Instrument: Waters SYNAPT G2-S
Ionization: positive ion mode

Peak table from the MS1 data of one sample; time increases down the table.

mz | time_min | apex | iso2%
231.138 | 4.35 | 5.5e2 | -
220.111 | 4.35 | 4.9e2 | -
177.128 | 4.41 | 2.0e3 | -
301.161 | 4.41 | 1.6e3 | -
446.145 | 4.41 | 1.6e3 | -
203.071 | 4.41 | 1.2e3 | -
461.110 | 4.41 | 7.9e2 | -
235.169 | 4.41 | 6.7e2 | -
251.094 | 4.41 | 6.7e2 | -
259.094 | 4.41 | 5.3e2 | -
120.081 | 4.41 | 4.1e2 | -
191.935 | 4.41 | 3.3e2 | -
153.066 | 4.41 | 2.6e2 | -
307.152 | 4.41 | 2.6e2 | -
233.154 | 4.49 | 1.4e3 | -
193.917 | 4.49 | 3.1e2 | -
271.205 | 4.54 | 1.9e3 | -
369.153 | 4.54 | 1.8e3 | -
253.194 | 4.54 | 1.5e3 | -
227.125 | 4.54 | 1.2e3 | -
207.112 | 4.54 | 4.2e2 | -
173.134 | 4.54 | 2.9e2 | -
280.097 | 4.54 | 2.8e2 | -
293.137 | 4.62 | 1.6e3 | -
291.120 | 4.62 | 1.4e3 | -
183.117 | 4.62 | 1.1e3 | -
364.060 | 4.62 | 1.1e3 | -
273.110 | 4.62 | 9.5e2 | -
147.118 | 4.62 | 6.4e2 | -
141.070 | 4.62 | 6.0e2 | -
313.107 | 4.62 | 3.5e2 | -
282.221 | 4.62 | 3.4e2 | -
150.915 | 4.62 | 2.0e2 | -
229.141 | 4.68 | 1.9e3 | -
208.944 | 4.68 | 9.9e2 | -
237.935 | 4.68 | 5.7e2 | -
356.242 | 4.68 | 5.3e2 | -
161.133 | 4.68 | 3.8e2 | -
317.120 | 4.68 | 2.9e2 | -
167.057 | 4.68 | 2.1e2 | -
191.144 | 4.76 | 2.0e3 | -
163.075 | 4.76 | 1.2e3 | -
229.086 | 4.76 | 1.2e3 | -
151.923 | 4.76 | 1.1e3 | -
236.939 | 4.76 | 1.1e3 | -
283.166 | 4.76 | 9.4e2 | -
167.917 | 4.76 | 8.5e2 | -
251.124 | 4.76 | 7.4e2 | -
223.907 | 4.76 | 7.0e2 | -
305.149 | 4.76 | 4.8e2 | -
156.042 | 4.76 | 3.8e2 | -
124.088 | 4.76 | 2.6e2 | -
173.982 | 4.76 | 2.2e2 | -
143.960 | 4.76 | 2.0e2 | -
171.149 | 4.82 | 1.8e3 | -
486.233 | 4.82 | 1.4e3 | -
373.147 | 4.82 | 1.2e3 | -
245.895 | 4.82 | 8.9e2 | -
209.940 | 4.82 | 7.5e2 | -
250.900 | 4.82 | 5.4e2 | -
213.110 | 4.82 | 4.7e2 | -
253.142 | 4.87 | 1.9e3 | -
457.202 | 4.87 | 1.7e3 | -
268.910 | 4.87 | 1.5e3 | -
223.169 | 4.87 | 1.0e3 | -
144.992 | 4.87 | 8.9e2 | -
117.935 | 4.87 | 8.2e2 | -
179.918 | 4.87 | 6.6e2 | -
109.102 | 4.87 | 6.1e2 | -
192.949 | 4.87 | 6.0e2 | -
102.014 | 4.87 | 5.8e2 | -
321.137 | 4.87 | 3.5e2 | -
201.887 | 4.87 | 2.7e2 | -
174.128 | 4.87 | 2.5e2 | -
137.965 | 4.87 | 2.2e2 | -
152.986 | 4.87 | 1.7e2 | -
180.102 | 4.95 | 2.0e3 | -
385.146 | 4.95 | 1.5e3 | -
289.104 | 4.95 | 1.5e3 | -
191.106 | 4.95 | 1.3e3 | -
305.185 | 4.95 | 1.2e3 | -
149.097 | 4.95 | 1.1e3 | -
112.956 | 4.95 | 1.0e3 | -
142.967 | 4.95 | 1.0e3 | -
203.070 | 4.95 | 7.7e2 | -
116.976 | 4.95 | 6.2e2 | -
429.233 | 4.95 | 3.8e2 | -
175.076 | 4.95 | 2.9e2 | -
231.065 | 4.95 | 2.5e2 | -
297.167 | 5.01 | 1.8e3 | -
218.928 | 5.01 | 1.1e3 | -
101.940 | 5.01 | 5.3e2 | -
427.157 | 5.01 | 4.3e2 | -
181.086 | 5.01 | 4.0e2 | -
309.938 | 5.01 | 2.8e2 | -
145.930 | 5.01 | 2.8e2 | -
166.959 | 5.01 | 2.8e2 | -
101.965 | 5.01 | 2.7e2 | -
171.099 | 5.01 | 2.3e2 | -
136.932 | 5.09 | 9.4e2 | -
